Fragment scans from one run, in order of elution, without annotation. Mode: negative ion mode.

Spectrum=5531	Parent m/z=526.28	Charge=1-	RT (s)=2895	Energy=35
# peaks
152.98=27.6
171.11=7.9
329.26=49.4
330.39=21.8
426.27=7.9
452.31=100.0
453.40=36.3
//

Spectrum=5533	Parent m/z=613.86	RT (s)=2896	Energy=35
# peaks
255.85=18.4
371.42=15.5
387.29=60.4
391.50=22.3
417.14=20.5
424.55=34.9
449.15=19.2
451.36=35.2
465.58=23.5
467.53=18.9
487.37=84.7
488.78=9.9
493.87=29.9
495.23=30.7
499.74=29.5
510.17=29.1
514.60=6.5
532.32=15.0
553.47=100.0
554.35=41.6
555.35=42.7
568.03=17.5
569.38=63.9
578.35=14.6
583.43=68.8
584.57=42.0
594.89=29.0
//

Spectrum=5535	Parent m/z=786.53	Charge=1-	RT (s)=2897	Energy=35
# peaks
281.26=4.3
415.26=4.5
417.27=9.3
419.34=9.7
699.49=100.0
//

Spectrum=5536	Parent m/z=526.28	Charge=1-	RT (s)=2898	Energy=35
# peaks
152.99=33.5
154.12=4.0
329.25=36.6
330.38=11.5
426.29=21.1
452.31=100.0
453.34=34.4
454.48=7.4
//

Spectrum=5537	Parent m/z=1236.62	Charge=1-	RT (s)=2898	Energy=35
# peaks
691.36=4.6
850.52=6.2
989.47=13.2
1033.51=12.7
1086.47=5.5
1130.51=27.8
1148.66=19.0
1174.55=21.6
1192.61=100.0
1206.26=7.5
1218.47=6.9
//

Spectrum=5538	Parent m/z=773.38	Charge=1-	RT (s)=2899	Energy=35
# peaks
406.50=6.5
417.18=19.7
473.39=32.3
488.54=13.2
548.94=44.8
593.14=17.6
642.42=11.5
645.90=15.9
713.67=25.1
725.62=6.5
728.61=15.6
736.98=48.4
739.90=100.0
742.54=19.0
743.63=42.7
750.90=71.2
752.22=21.9
755.31=14.3
758.18=35.7
//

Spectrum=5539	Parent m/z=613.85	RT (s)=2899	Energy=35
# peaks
183.24=13.2
333.06=21.4
395.07=18.9
409.14=38.9
487.28=68.6
550.62=11.2
553.31=58.9
554.52=21.5
555.44=12.8
556.79=10.7
559.37=37.3
583.30=100.0
588.34=25.0
595.74=33.5
//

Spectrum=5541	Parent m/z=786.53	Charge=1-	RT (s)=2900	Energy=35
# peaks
417.33=6.8
419.36=8.6
699.42=100.0
//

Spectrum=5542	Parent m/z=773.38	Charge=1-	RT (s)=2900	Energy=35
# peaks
363.44=22.1
365.26=8.0
554.59=8.4
638.13=6.4
639.44=5.1
642.38=17.2
685.77=8.4
692.37=53.0
707.98=9.9
715.14=14.8
727.20=5.1
729.63=17.6
742.31=100.0
743.44=21.7
750.75=87.3
753.23=7.6
754.91=5.6
755.63=17.3
757.98=16.6
764.64=45.9
//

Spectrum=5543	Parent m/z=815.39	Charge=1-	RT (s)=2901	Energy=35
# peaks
285.24=8.1
329.25=16.7
348.95=19.4
425.07=17.5
436.82=18.8
455.45=8.6
473.12=71.5
491.52=79.2
501.06=9.9
531.56=17.6
569.39=15.6
593.54=20.2
635.36=47.5
637.51=8.5
653.49=100.0
654.79=8.5
655.57=15.5
727.52=27.9
735.42=9.2
772.56=20.0
778.02=10.2
782.83=14.5
783.55=16.7
784.73=20.4
793.03=34.7
793.88=11.6
797.01=66.9
797.79=15.3
//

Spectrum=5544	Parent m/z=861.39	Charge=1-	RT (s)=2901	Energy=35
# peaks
280.32=20.3
281.37=57.8
282.31=39.8
331.51=17.1
391.08=10.8
417.84=33.4
469.67=20.2
550.05=9.9
553.64=42.0
554.28=11.6
557.37=43.6
559.31=21.8
573.47=18.7
578.34=16.1
579.43=75.5
580.23=76.5
596.29=11.5
597.32=10.1
628.62=35.7
699.20=25.0
817.35=50.6
823.23=48.5
830.79=33.5
831.70=73.8
838.79=24.4
843.28=100.0
847.14=28.2
852.92=40.5
//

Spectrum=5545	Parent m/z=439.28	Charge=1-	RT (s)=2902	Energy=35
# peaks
330.98=4.5
375.31=37.3
393.07=100.0
//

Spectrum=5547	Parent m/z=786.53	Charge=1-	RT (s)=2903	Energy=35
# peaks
281.20=5.2
415.21=4.4
417.27=9.2
419.22=11.6
699.41=100.0
//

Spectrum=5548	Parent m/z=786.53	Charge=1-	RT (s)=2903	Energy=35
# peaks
415.41=7.1
417.38=7.0
419.28=7.9
420.32=6.3
437.39=6.5
699.41=100.0
700.52=75.7
765.90=4.3
//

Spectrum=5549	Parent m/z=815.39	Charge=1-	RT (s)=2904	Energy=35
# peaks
293.14=15.0
307.41=5.7
329.36=11.9
415.18=6.4
447.16=4.1
455.09=6.8
473.27=39.0
477.23=12.0
491.24=44.9
615.42=5.3
617.39=4.9
635.31=52.3
653.48=40.2
654.53=4.6
727.44=5.6
762.98=6.9
766.45=4.3
776.15=7.5
779.32=4.4
780.83=10.5
792.84=20.8
796.28=7.6
797.39=100.0
798.61=11.0
//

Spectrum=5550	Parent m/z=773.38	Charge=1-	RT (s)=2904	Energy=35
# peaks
372.96=5.5
465.19=6.3
489.23=9.4
655.37=6.5
665.40=7.0
692.28=4.5
699.90=5.7
717.37=6.0
727.62=15.5
728.98=16.1
735.97=21.2
739.46=8.3
742.51=68.6
743.50=46.9
750.91=100.0
755.18=30.5
763.91=16.1
764.59=15.7
773.59=7.9
//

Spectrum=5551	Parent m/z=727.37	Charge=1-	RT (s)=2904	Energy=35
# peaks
323.42=6.1
329.31=48.2
347.33=4.5
415.26=100.0
578.39=6.1
585.35=5.6
682.00=8.3
709.28=4.2
711.23=4.7
719.43=9.4
//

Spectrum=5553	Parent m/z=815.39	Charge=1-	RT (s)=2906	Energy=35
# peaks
293.38=8.6
311.28=5.4
329.38=26.6
330.33=4.6
383.20=4.3
473.42=84.7
491.43=49.7
617.58=9.0
635.43=55.9
636.48=4.4
653.39=46.7
674.15=4.7
727.52=9.8
771.34=6.2
784.65=10.7
792.98=17.5
797.38=100.0
//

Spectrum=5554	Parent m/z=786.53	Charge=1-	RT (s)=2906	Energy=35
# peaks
281.21=4.0
283.39=4.1
417.11=10.4
419.27=13.9
420.34=10.7
437.37=7.6
699.52=100.0
700.55=95.1
//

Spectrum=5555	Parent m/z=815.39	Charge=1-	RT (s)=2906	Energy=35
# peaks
293.25=7.6
294.36=5.2
311.29=17.5
314.53=6.1
329.30=19.2
330.38=8.8
473.43=69.9
474.34=17.3
491.47=47.0
492.33=24.6
635.35=57.8
636.50=22.4
653.34=49.0
654.59=16.5
778.91=7.8
784.36=6.0
797.37=100.0
798.46=54.6
//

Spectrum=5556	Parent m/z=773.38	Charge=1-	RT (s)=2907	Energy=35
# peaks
283.47=7.7
405.29=11.7
406.10=4.8
423.38=5.9
533.51=6.1
640.89=4.5
687.43=100.0
688.12=7.4
707.82=11.0
730.53=63.1
738.55=11.4
743.45=31.6
744.29=10.4
752.58=29.4
755.94=18.4
759.75=57.4
//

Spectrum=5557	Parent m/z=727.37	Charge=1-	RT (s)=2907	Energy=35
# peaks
310.90=4.4
329.30=62.3
415.19=100.0
567.25=4.8
585.49=9.8
693.34=5.4
//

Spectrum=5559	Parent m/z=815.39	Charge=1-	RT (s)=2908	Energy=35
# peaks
293.23=15.6
294.16=5.1
311.36=7.8
329.23=16.8
330.10=6.2
383.14=7.2
473.37=36.5
474.40=10.3
491.35=50.9
492.37=16.9
617.40=4.7
635.41=52.7
636.53=25.3
653.37=56.0
654.40=10.0
797.39=100.0
798.40=63.8
//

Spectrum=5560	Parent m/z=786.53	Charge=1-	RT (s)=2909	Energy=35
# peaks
281.22=7.0
283.26=4.8
415.34=4.5
417.18=8.1
419.33=14.5
420.39=10.1
699.40=100.0
700.52=93.3
743.28=4.9
//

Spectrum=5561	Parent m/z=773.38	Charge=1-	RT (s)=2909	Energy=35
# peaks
313.27=6.2
423.43=4.4
465.13=5.7
473.30=13.4
506.26=6.8
609.23=6.7
612.33=6.3
627.21=6.9
645.61=19.1
657.49=6.2
670.27=5.2
671.49=26.0
686.51=13.7
687.58=41.7
691.20=18.4
704.19=15.5
729.61=7.3
730.34=100.0
731.24=11.5
734.86=11.7
740.16=4.4
752.13=37.3
754.66=5.7
756.22=8.2
759.40=74.2
764.89=11.6
765.79=10.5
//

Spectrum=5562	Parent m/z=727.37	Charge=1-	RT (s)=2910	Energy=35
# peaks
329.31=52.8
415.18=100.0
//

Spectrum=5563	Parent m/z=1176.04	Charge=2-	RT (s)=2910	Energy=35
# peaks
420.26=35.7
732.71=40.5
754.46=9.6
755.18=20.2
919.42=36.8
925.31=8.1
934.62=37.7
941.59=44.5
943.44=8.7
947.77=13.5
956.59=18.2
965.37=21.6
1145.15=15.4
1151.93=9.4
1152.58=10.0
1154.16=99.4
1158.21=13.7
1161.36=14.8
1384.87=15.9
1441.51=11.0
1839.96=8.7
1869.45=20.3
1870.54=19.7
1883.65=14.5
1884.66=23.2
1896.86=8.2
1913.64=100.0
1914.82=52.4
//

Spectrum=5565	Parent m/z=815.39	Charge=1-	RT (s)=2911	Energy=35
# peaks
293.27=13.6
311.33=9.4
329.25=22.4
330.37=4.6
383.34=6.0
473.37=42.4
474.41=19.4
491.36=56.2
492.40=20.7
635.41=50.9
636.46=22.0
653.38=58.4
654.44=19.7
797.45=100.0
798.52=36.0
//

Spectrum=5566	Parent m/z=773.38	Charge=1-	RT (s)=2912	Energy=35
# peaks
269.35=25.7
312.84=5.0
334.49=8.8
356.39=10.9
405.23=34.5
417.49=5.4
419.77=9.9
458.14=12.9
612.43=7.3
630.78=12.1
631.70=9.0
657.44=8.7
687.40=100.0
728.14=4.3
730.21=98.8
743.46=51.8
747.45=5.5
750.34=23.1
752.24=16.9
756.23=16.0
757.14=30.2
759.38=66.7
765.03=55.6
//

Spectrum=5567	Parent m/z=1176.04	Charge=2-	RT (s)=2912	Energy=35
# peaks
420.36=23.3
667.70=8.8
732.36=28.8
733.00=16.1
738.44=9.8
754.38=30.0
760.56=9.4
919.51=20.9
925.45=13.6
934.66=19.1
941.65=58.8
947.42=20.8
948.06=11.1
956.54=32.8
965.61=12.5
1144.79=15.0
1145.49=14.7
1154.19=100.0
1154.82=9.2
1158.25=21.5
1161.60=13.7
1384.50=15.3
1869.58=19.8
1883.76=17.5
1884.73=9.1
1896.78=11.6
1913.77=74.9
1914.82=44.2
//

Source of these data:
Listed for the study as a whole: food metagenome, blank sample
Mass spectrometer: LTQ-FT (Thermo Fisher Scientific)
Sample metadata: organism: food metagenome; food: Bread
Study: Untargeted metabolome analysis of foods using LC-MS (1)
